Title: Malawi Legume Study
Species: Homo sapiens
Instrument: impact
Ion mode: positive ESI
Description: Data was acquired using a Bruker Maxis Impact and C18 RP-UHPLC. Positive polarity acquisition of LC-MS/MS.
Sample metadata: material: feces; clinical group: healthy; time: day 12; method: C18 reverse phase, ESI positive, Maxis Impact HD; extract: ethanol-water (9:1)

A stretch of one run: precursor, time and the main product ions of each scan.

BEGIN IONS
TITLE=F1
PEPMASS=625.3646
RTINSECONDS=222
245.9371 6
246.9217 4
344.1733 5
468.2489 12
469.2467 4
540.0005 9
593.3297 9
622.0280 100
623.0309 27
625.3605 7
END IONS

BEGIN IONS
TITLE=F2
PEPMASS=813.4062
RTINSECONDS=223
82.9085 7
86.0995 7
149.0600 10
219.1501 10
220.1321 30
237.1606 12
238.1778 7
401.2183 6
430.2104 7
473.1642 8
498.5593 7
506.6528 6
520.0434 6
537.5455 8
553.1990 6
566.0615 6
595.3348 11
604.6719 7
622.0484 6
627.2388 10
633.2899 11
650.3331 7
652.0291 6
660.2651 6
665.3848 8
757.6306 6
811.3797 7
813.4046 100
END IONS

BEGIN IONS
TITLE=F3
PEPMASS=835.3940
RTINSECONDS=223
214.1615 10
309.0000 9
326.1452 8
387.1456 8
421.1867 9
436.1960 7
445.1358 7
466.1945 10
471.4455 7
505.7137 8
539.9122 8
555.8538 8
579.7472 8
585.5898 9
596.0581 10
599.2474 18
621.5472 8
636.3546 8
644.0237 10
651.7819 10
698.0244 9
711.5773 11
728.0583 7
758.1064 7
800.7956 7
814.0535 12
816.2391 7
835.3922 100
END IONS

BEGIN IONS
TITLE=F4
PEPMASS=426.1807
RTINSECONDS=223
186.9792 10
203.1080 8
217.0654 10
235.0258 11
247.0861 14
257.1261 9
259.0803 9
274.0864 12
275.7982 9
285.1823 10
287.0884 9
298.1065 10
311.1137 9
318.8560 9
319.1004 9
352.6813 11
354.9246 9
356.1566 14
357.2277 11
381.2952 9
390.6630 9
390.9511 9
400.4769 10
408.1671 10
417.1841 20
419.6943 9
424.3214 9
426.1823 100
END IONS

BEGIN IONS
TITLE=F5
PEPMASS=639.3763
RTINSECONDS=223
231.1081 10
285.1593 14
299.1181 11
301.1607 24
309.1401 13
329.1280 10
330.1704 11
332.4129 15
343.1635 27
344.1755 55
353.0327 11
374.0381 12
382.0822 16
464.0497 11
464.2171 10
468.1736 15
468.2481 100
469.2550 64
470.1441 11
509.7064 12
510.0856 11
553.2913 12
579.0723 12
592.3514 12
593.3306 96
594.3332 15
634.8810 13
639.3723 73
END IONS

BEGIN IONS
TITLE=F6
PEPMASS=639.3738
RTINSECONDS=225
152.0724 4
283.1442 5
285.1600 15
286.1646 4
301.1554 5
302.1615 5
303.1674 5
327.9830 4
329.1574 6
343.1606 9
344.1734 19
345.1710 10
435.4809 4
468.2505 71
469.2511 28
487.0744 4
593.2006 5
593.2462 10
593.3336 90
594.3376 40
595.3403 11
639.3713 100
END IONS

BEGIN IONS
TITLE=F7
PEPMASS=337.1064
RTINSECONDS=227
122.9857 86
133.1028 64
136.9818 76
155.0330 60
192.1250 48
205.0364 67
209.1480 57
232.0233 57
249.2012 100
264.0593 69
268.0119 67
272.1487 50
275.1995 74
285.9286 76
290.8905 57
291.1333 88
296.1291 86
304.0208 48
310.0157 95
315.2130 57
325.1426 98
326.1201 64
326.1531 90
331.2070 71
332.2021 57
333.0204 55
335.0154 71
335.1940 48
END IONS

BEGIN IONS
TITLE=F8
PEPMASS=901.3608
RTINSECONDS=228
267.1746 10
297.1253 8
352.9785 8
367.1887 9
421.2443 7
459.1622 9
476.7310 8
476.9113 7
496.8701 8
509.5425 8
528.0063 9
621.8389 14
652.2483 9
676.6506 10
695.2661 9
704.3293 7
705.3279 10
751.6009 9
766.2736 8
778.2247 7
844.6445 8
867.6452 8
871.3038 9
888.4137 8
894.0790 8
898.3704 8
898.8942 11
901.3692 100
END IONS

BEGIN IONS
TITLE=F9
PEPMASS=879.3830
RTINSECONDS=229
177.0572 100
178.0597 20
201.0635 12
201.1239 10
323.0899 30
324.1003 14
342.1084 8
391.0585 9
411.1993 12
439.1932 78
440.1855 13
542.9424 12
550.0825 9
565.3975 10
587.2424 10
615.2281 34
616.2609 10
617.2352 9
649.9778 12
667.1180 9
681.1293 9
742.5941 9
786.9688 9
828.9921 10
835.8678 9
837.5804 9
854.4167 9
879.3768 59
END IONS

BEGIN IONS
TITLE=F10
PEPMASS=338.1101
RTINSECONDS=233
126.0915 14
145.0102 15
149.1335 21
191.1107 15
219.0198 15
223.0366 13
227.0275 14
236.0648 27
242.0730 15
244.9625 17
250.1840 14
256.0736 19
258.1077 15
262.1245 21
269.0643 19
274.9023 19
280.9161 23
292.0543 12
301.0685 20
303.0443 21
304.0634 23
315.0152 21
319.0634 13
324.0952 17
326.1588 17
331.2147 42
336.2457 14
338.1074 100
END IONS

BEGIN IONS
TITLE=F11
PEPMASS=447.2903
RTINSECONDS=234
95.0824 8
121.0637 7
137.0778 9
165.0942 12
175.1064 8
187.0325 8
189.1404 7
195.9793 9
201.0611 7
208.1463 8
214.9202 8
224.1077 7
243.0791 8
245.1001 9
250.1357 8
259.1015 8
268.9494 9
291.1938 14
309.2061 15
326.0789 12
345.1286 8
381.0992 10
392.3244 12
393.1512 12
437.8545 8
445.2052 8
445.2605 12
447.2898 100
END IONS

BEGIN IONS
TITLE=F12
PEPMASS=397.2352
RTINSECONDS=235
126.0993 8
130.0888 7
133.9686 13
138.0519 16
139.0405 7
168.1062 14
180.0733 8
184.0053 6
201.0241 6
208.0967 66
209.1005 7
226.0442 10
226.1083 100
227.1093 17
275.0387 8
284.0162 11
293.1839 11
295.1014 6
295.9623 8
305.0484 8
334.1230 7
334.1602 8
337.1074 7
339.2209 7
372.1265 7
380.2195 8
395.2416 16
397.2311 11
END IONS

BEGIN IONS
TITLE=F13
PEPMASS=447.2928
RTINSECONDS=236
91.0552 5
98.9861 5
99.9877 5
120.0802 5
126.0947 5
149.1401 5
165.0921 5
177.0517 8
186.0494 5
189.1107 5
217.9471 6
220.0240 5
220.1298 5
243.0682 5
263.2032 5
269.1071 6
288.0317 5
291.1075 5
291.1969 13
295.2247 6
304.1411 5
309.2033 14
328.0040 5
337.1045 6
337.9666 6
437.1385 6
445.2887 7
447.2951 100
END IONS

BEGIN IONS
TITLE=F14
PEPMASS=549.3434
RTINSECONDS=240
132.0627 8
171.0456 8
220.0990 10
225.1351 8
227.1521 8
265.0839 9
291.8823 9
299.1762 44
300.1426 8
300.1808 47
332.1690 10
344.1350 10
356.1144 8
366.0475 11
385.1638 10
408.1353 9
424.2536 23
425.2599 8
426.2691 13
432.8344 10
452.8677 8
504.2757 8
519.5769 8
520.0596 9
546.2195 8
546.2657 8
547.3080 11
549.3453 100
END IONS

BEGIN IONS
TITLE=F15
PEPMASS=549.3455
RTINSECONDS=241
155.0428 7
164.0407 8
165.0457 9
183.1248 8
256.2263 9
299.1787 20
300.1837 36
301.1854 13
306.9424 9
318.9435 9
347.8403 10
375.1598 10
399.6501 10
424.2574 10
425.2575 13
426.2747 17
435.9330 9
467.0361 9
472.1413 10
475.2211 9
489.3200 8
494.9185 8
496.4632 13
500.1366 10
528.0863 8
547.2291 9
547.3584 12
549.3444 100
END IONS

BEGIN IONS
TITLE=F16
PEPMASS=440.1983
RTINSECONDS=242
98.0609 9
118.9735 9
135.9875 11
145.0293 43
177.0565 100
178.0527 12
189.0873 9
197.1342 10
212.9618 9
221.0625 9
225.8694 9
235.1678 10
248.0471 13
253.1533 10
261.0565 11
265.1609 11
276.0461 11
279.0526 9
292.1503 8
295.0372 10
313.6626 10
321.1070 9
327.1007 10
340.2250 11
351.0904 29
398.7681 10
402.0419 8
409.6687 8
END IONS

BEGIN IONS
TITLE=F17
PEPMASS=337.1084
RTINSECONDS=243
99.0829 9
99.9883 6
126.0950 8
140.0027 8
152.9517 6
196.9195 7
206.9313 6
213.0479 9
215.0098 5
234.1598 5
246.0817 6
249.9521 8
251.9620 7
258.1262 6
260.0642 8
278.0384 6
291.0146 6
293.0261 7
302.1807 8
303.2367 5
314.0610 7
314.8673 10
315.8964 6
326.1555 7
326.8900 6
331.9465 12
335.2234 11
337.1064 100
END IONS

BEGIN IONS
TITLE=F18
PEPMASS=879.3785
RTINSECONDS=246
145.0286 12
150.0944 9
177.0564 100
216.1241 9
265.0946 9
265.1582 19
291.1343 33
293.0766 9
308.0691 10
323.0962 15
325.1078 52
326.1109 13
327.1112 9
336.0735 13
351.0905 46
352.1025 15
410.6715 10
439.1756 32
458.9348 9
543.7983 9
573.6500 10
635.3457 9
703.3569 18
704.3499 9
718.8991 9
742.8159 9
760.4385 13
879.3708 62
END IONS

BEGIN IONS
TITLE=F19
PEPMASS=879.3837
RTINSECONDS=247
145.0329 11
177.0558 100
178.0545 8
211.1089 9
248.1293 9
265.0857 8
265.1566 32
291.1335 21
292.1436 12
293.0750 12
307.0974 15
310.0832 10
323.0916 12
325.1095 20
343.1690 15
351.0818 35
410.9975 9
414.2093 11
416.3222 10
439.1890 20
453.9765 9
575.1560 12
578.2164 8
610.8975 9
635.3456 15
740.9500 8
760.4279 9
879.3929 52
END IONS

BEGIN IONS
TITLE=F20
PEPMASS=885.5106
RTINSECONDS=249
177.0480 13
178.0587 12
220.1196 12
303.1621 11
309.0692 12
314.0302 13
343.1642 15
344.1654 19
426.4547 11
441.1143 10
453.0193 11
460.7372 10
483.0585 11
510.2595 14
614.0494 17
635.3447 28
636.3511 15
715.1239 11
742.4367 10
760.4257 35
761.4370 12
843.6784 11
868.1367 13
871.8288 11
875.3586 11
878.4289 12
882.4166 13
885.5128 100
END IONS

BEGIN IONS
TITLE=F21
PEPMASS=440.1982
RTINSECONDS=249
117.0330 8
121.1026 4
145.0297 27
146.0346 9
163.0413 4
177.0543 100
178.0611 15
308.0662 6
326.1354 4
400.0083 4
401.1627 4
437.2510 6
END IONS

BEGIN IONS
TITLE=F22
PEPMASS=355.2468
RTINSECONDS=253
81.0685 6
95.0168 6
133.9706 7
163.0344 7
175.1098 7
197.2080 7
208.9828 10
210.9911 7
246.9838 7
259.0710 8
273.2226 8
290.9621 7
295.0648 7
311.0703 7
315.0844 6
321.6944 7
322.2276 7
332.3088 6
333.0232 7
335.1023 7
337.2328 16
338.2394 12
341.9971 7
344.3997 10
349.2245 7
353.2193 10
353.3303 10
355.2489 100
END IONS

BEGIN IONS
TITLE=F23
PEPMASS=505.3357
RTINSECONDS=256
99.9721 4
137.0984 3
147.0505 4
148.0767 3
171.0608 4
193.0831 4
197.1416 3
204.9930 4
237.0630 4
242.9272 5
250.0756 4
255.2091 3
260.1494 5
273.2224 4
338.9319 4
396.3571 4
403.7304 4
416.0872 3
425.0500 4
432.9388 4
459.5518 4
464.0382 4
464.9226 3
470.3461 4
485.0287 4
494.2044 4
497.1783 4
505.3367 100
END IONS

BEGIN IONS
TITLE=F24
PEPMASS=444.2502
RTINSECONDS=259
122.0615 8
138.0894 22
140.0688 7
147.0514 9
148.0592 6
174.0474 6
177.0475 7
178.0655 8
250.8924 7
251.1741 24
255.1062 7
279.1768 7
281.9603 7
295.1869 9
301.9794 8
314.0184 7
322.7197 8
349.1125 7
373.6512 7
377.6766 9
385.1016 7
393.4281 6
402.8342 7
408.0432 8
408.9741 7
415.6610 8
426.3173 8
444.2497 100
END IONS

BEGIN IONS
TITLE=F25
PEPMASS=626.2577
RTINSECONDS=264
145.0313 8
147.0429 11
163.0092 4
177.0565 12
212.9146 5
245.9380 5
248.9209 5
287.9520 4
309.9549 5
319.8483 5
349.8413 5
351.9529 5
415.9724 5
438.1882 6
444.8327 5
456.9799 5
465.9962 5
506.5743 5
524.0838 6
538.0060 7
538.2790 5
541.0062 7
559.1045 5
621.2875 5
622.0251 6
623.0300 100
623.3953 4
624.0356 27
END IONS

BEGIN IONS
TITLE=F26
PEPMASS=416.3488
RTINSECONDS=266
101.0178 8
126.0886 7
132.0101 7
152.9000 10
158.9492 8
161.1329 19
175.0410 8
189.0067 8
216.1086 25
243.1147 7
257.1072 6
273.2166 12
273.9618 7
295.2350 9
308.9432 9
314.0243 8
319.9444 8
339.2111 7
359.1884 12
361.0579 8
370.9909 6
380.8751 8
384.8767 7
394.9671 8
395.0410 7
396.1616 7
400.3621 7
416.3528 100
END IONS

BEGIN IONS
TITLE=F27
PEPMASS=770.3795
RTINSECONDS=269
170.1033 11
182.0828 9
198.0187 10
250.9712 9
279.0229 9
342.9775 11
383.1620 17
398.1954 10
442.1721 28
443.1764 16
502.1911 13
522.9199 11
527.4696 16
530.5100 10
549.2368 14
562.7743 10
567.2576 11
569.2765 10
581.2884 13
583.2339 9
583.2812 11
599.2334 10
609.2750 11
627.2856 83
628.2828 37
687.0364 10
735.3782 10
770.3757 100
END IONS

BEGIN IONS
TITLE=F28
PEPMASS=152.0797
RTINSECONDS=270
108.0389 42
109.0484 27
110.9738 19
111.0547 27
111.8400 21
118.0551 31
120.0580 27
123.0415 31
126.0459 25
127.0209 25
128.0254 20
129.0658 91
129.1314 28
132.0349 29
132.0643 34
137.9757 15
138.0703 49
140.0362 32
141.0742 52
142.9626 20
146.0344 14
146.9958 19
150.0794 100
END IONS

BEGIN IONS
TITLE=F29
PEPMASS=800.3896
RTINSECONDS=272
163.0259 8
168.1004 7
180.0969 8
214.9679 8
228.9477 6
262.1239 8
293.1873 9
303.1700 7
330.9268 8
339.1324 16
344.1807 7
365.1182 13
381.1861 7
383.1244 7
418.1875 8
448.1921 7
514.1981 12
519.6329 7
533.0145 7
615.2754 18
657.2871 7
675.3232 7
722.3309 7
761.7205 7
783.3765 10
797.3458 8
798.3738 8
800.3865 100
END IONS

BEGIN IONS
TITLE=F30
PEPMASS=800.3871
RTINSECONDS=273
113.1007 4
147.0466 4
180.1014 4
266.1049 4
267.1205 4
271.1455 5
323.1063 7
339.1353 6
344.1750 8
347.1077 4
359.1685 4
365.1221 16
383.1259 4
446.1949 4
490.1877 4
550.2155 4
615.2663 8
616.3033 4
657.2967 10
658.3010 3
669.8391 4
675.3062 4
676.3224 4
722.3566 4
741.3719 7
790.6072 3
796.3408 4
800.3833 100
END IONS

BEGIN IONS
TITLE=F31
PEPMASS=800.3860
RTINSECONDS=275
180.1041 8
181.1033 5
267.1119 6
293.1942 10
313.1381 5
339.1376 14
344.1712 10
347.1020 10
365.1063 8
366.1167 7
368.1375 6
383.1257 5
446.1961 8
454.1739 5
490.1960 6
508.2100 9
509.2114 6
552.2247 6
569.2708 5
571.2846 5
615.2762 10
639.2841 5
657.3010 16
675.3057 8
764.3711 7
782.3805 12
784.4138 5
800.3847 100
END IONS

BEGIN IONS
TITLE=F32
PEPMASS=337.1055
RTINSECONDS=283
99.9849 3
120.0817 3
121.0290 4
136.0727 5
177.1402 5
180.0642 3
180.1015 4
185.0453 4
186.1270 5
209.0739 3
219.0988 3
224.0597 3
235.0569 3
245.0186 4
246.0486 5
276.9519 4
299.1481 3
299.2318 3
300.9760 5
305.0966 3
312.9749 5
314.6835 3
318.1634 4
320.0415 6
325.0841 3
329.1805 4
335.2142 3
337.1044 100
END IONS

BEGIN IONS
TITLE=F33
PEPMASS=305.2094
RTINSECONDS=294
133.9696 11
182.9203 9
183.0213 9
188.9398 8
195.0889 8
196.9834 9
209.0516 9
214.9218 6
218.0426 5
221.0348 11
227.1343 6
256.8558 5
261.0327 8
271.9418 6
274.1304 6
283.1328 7
289.1720 6
303.1405 6
305.2067 100
END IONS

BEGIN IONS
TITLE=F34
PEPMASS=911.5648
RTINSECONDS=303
113.0991 9
123.0552 11
168.1032 10
216.1469 8
299.0818 9
309.1261 11
384.3464 10
410.9400 9
424.1932 11
437.1224 9
437.1988 100
438.2000 40
439.1857 8
471.1656 12
497.4174 10
499.1691 8
589.0197 10
594.9557 9
609.1072 18
653.1890 10
690.4437 9
776.4587 9
789.4163 10
844.1476 11
854.1104 12
855.9535 12
866.1918 8
888.1594 11
END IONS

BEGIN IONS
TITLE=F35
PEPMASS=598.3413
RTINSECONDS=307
162.0577 30
166.0888 9
170.9541 7
190.0489 29
191.0301 7
208.0370 9
208.0627 100
209.0656 27
210.0674 12
247.1692 8
297.2469 7
345.1814 17
346.1756 9
355.2640 47
356.2458 7
357.2693 7
389.0642 8
470.2678 8
471.2663 15
520.0494 8
554.0674 8
555.1156 7
562.3319 8
563.7996 9
566.0953 8
595.1679 8
595.3492 15
596.3128 8
END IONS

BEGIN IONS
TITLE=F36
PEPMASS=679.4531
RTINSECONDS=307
116.9977 7
136.9213 6
150.0906 8
208.0952 8
271.9454 6
290.0389 12
295.1678 9
315.8162 7
318.9786 10
333.0184 7
382.1355 9
479.2819 9
492.5524 11
520.5101 8
523.1360 8
527.1627 8
537.6834 8
538.5112 9
577.0509 7
605.8043 8
609.0492 8
624.3424 7
626.6843 11
653.2674 10
670.2490 12
671.9136 7
677.4368 8
679.4586 100
END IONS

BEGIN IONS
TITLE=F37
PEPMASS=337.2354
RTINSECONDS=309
84.9599 3
125.0935 4
152.9849 3
169.0170 3
189.0227 3
208.0051 2
209.1068 3
217.1554 2
221.0835 3
226.0354 3
226.2218 3
235.1471 4
238.0401 2
241.0752 3
263.0817 3
283.0225 3
294.0928 3
295.1965 4
304.1460 6
304.2857 3
310.0583 2
313.1458 3
314.0257 3
315.0049 3
327.1366 2
327.1678 3
335.2310 7
337.2354 100
END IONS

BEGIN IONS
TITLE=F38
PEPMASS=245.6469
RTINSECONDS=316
116.9854 9
126.0527 13
130.0420 10
135.1174 10
143.9957 9
144.0653 11
145.0993 10
156.0514 9
169.0783 18
178.0950 18
186.0816 10
186.9863 9
187.0448 13
187.0970 18
193.0364 12
203.0571 11
213.1024 11
216.1283 17
221.1524 12
222.1415 10
223.0156 9
225.1330 35
229.2040 12
229.2337 10
233.1270 13
234.1379 100
237.1454 9
243.1391 11
END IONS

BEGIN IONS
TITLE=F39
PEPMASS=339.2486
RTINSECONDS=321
81.0360 11
127.0418 7
145.1007 10
177.0135 11
179.0134 9
191.0667 7
195.0631 7
221.0179 10
238.9765 11
246.9118 7
247.0913 10
257.1105 9
271.1169 10
278.1432 7
295.1741 7
307.1793 8
311.2741 7
316.0209 9
319.1334 10
320.0418 10
321.2466 8
325.9767 9
331.2027 7
333.2223 7
337.0476 13
337.1045 79
337.2261 12
339.2504 100
END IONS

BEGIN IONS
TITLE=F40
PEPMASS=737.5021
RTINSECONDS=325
98.9903 3
118.9939 2
150.0781 2
184.0754 3
187.0798 4
222.1022 2
299.1805 2
314.3242 2
359.2250 2
385.0816 3
393.0259 2
423.0057 2
439.3989 2
444.7042 2
492.7416 2
503.2951 2
552.0487 2
585.9640 2
603.3989 2
621.2944 2
639.2753 2
672.7747 2
673.6945 2
691.0044 2
706.1195 2
706.2425 2
724.9307 2
737.5048 100
END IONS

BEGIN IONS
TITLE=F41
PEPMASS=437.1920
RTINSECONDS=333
111.1171 4
190.9655 6
237.9246 4
268.2728 6
299.2590 100
300.2631 6
314.8219 5
322.3844 4
379.2327 10
396.0724 6
415.0309 4
422.2691 8
423.2805 9
437.1960 28
END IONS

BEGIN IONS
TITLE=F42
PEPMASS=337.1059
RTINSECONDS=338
93.0743 9
99.9865 7
116.9667 5
136.1217 5
190.9168 5
195.0245 5
201.1639 4
228.8720 4
228.8928 5
249.1799 4
280.1325 4
281.1550 4
284.0884 4
292.9065 4
296.0901 7
314.2082 5
317.1406 4
335.2891 5
337.1026 100
END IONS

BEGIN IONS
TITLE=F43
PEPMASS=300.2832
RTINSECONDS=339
83.0827 4
95.0858 5
111.1185 5
182.0205 4
232.0528 4
252.2677 8
253.2727 4
254.2807 7
258.1591 6
281.8250 4
282.2343 4
282.2812 100
283.2790 34
284.2948 31
285.3006 4
END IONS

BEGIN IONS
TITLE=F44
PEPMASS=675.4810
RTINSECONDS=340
124.0778 8
143.1219 7
152.0759 8
200.9438 8
232.0939 8
239.9919 8
254.1115 8
282.9042 7
302.3199 8
304.1270 7
324.1212 8
342.2195 8
345.3740 10
349.2323 100
349.7772 7
350.1742 7
350.2219 13
351.2560 11
366.1822 8
427.1936 9
449.2339 8
520.5142 8
521.8287 8
524.6690 9
538.5037 14
604.0740 8
617.1505 8
673.3859 9
END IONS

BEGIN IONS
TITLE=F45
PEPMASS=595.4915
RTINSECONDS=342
181.1184 4
306.2334 18
306.7357 7
309.2412 100
310.2450 19
449.3601 18
449.8603 8
450.3631 5
END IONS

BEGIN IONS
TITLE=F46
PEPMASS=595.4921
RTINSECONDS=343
306.2318 17
306.7346 7
309.2412 100
310.2440 19
449.3599 14
449.8607 9
END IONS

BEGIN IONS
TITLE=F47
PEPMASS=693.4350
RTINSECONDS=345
180.9301 5
352.7823 4
372.0627 5
374.3132 7
402.2459 5
405.0622 4
407.1848 100
408.1876 27
466.1394 5
483.1307 4
498.2430 4
498.7273 4
510.2298 5
542.6974 4
593.9890 5
607.9831 4
639.4950 4
645.0878 5
655.2914 4
658.2025 4
672.1040 4
690.3668 10
END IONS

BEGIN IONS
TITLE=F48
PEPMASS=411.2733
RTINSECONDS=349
99.0791 6
113.0200 6
146.0634 6
156.0403 45
157.0420 6
169.0469 25
172.0968 9
192.9352 6
240.1372 24
267.1232 7
269.1346 12
273.1052 9
282.1345 10
292.9892 6
295.1435 7
323.0120 7
329.1328 6
335.8476 7
339.1403 7
343.1528 10
345.0105 6
355.2521 6
369.1442 7
381.8379 8
393.2594 12
406.9131 7
409.2743 15
411.2717 100
END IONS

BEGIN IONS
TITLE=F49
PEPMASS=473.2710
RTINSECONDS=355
118.9200 8
120.9698 12
146.0009 9
149.0962 10
159.0034 9
192.9587 8
195.0075 9
210.9682 15
241.1310 13
248.0857 9
265.2214 9
299.2557 19
308.9463 16
313.2760 31
346.9661 9
358.2947 10
367.9384 10
372.6624 10
415.2234 12
433.0062 11
433.2294 100
434.2408 12
442.6807 12
443.2394 14
444.7909 11
449.1966 11
451.7549 11
455.3506 12
END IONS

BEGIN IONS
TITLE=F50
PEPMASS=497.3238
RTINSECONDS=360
121.1080 9
155.0096 9
159.1041 17
184.0730 44
195.0183 9
196.0024 9
255.9254 8
313.1686 8
313.2787 19
332.9956 9
337.1918 8
348.2138 14
355.2194 7
400.2460 8
407.7757 8
425.7293 9
437.1765 8
437.2069 20
451.2113 8
454.7363 9
469.7771 8
471.7513 10
475.1456 8
478.3283 8
480.1823 8
494.3387 13
495.3528 15
497.3249 100
END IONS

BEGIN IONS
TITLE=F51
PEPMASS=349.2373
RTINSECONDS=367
86.0073 5
121.0160 5
149.1346 6
149.9856 5
158.9111 5
162.0625 5
184.0726 7
207.0889 5
237.8367 6
250.8805 3
257.1035 5
267.1048 5
275.1165 5
279.9155 5
298.1414 4
315.1135 4
315.9161 4
316.9324 7
321.2227 3
327.6521 7
327.9933 6
329.1553 5
347.1559 12
349.2346 100
END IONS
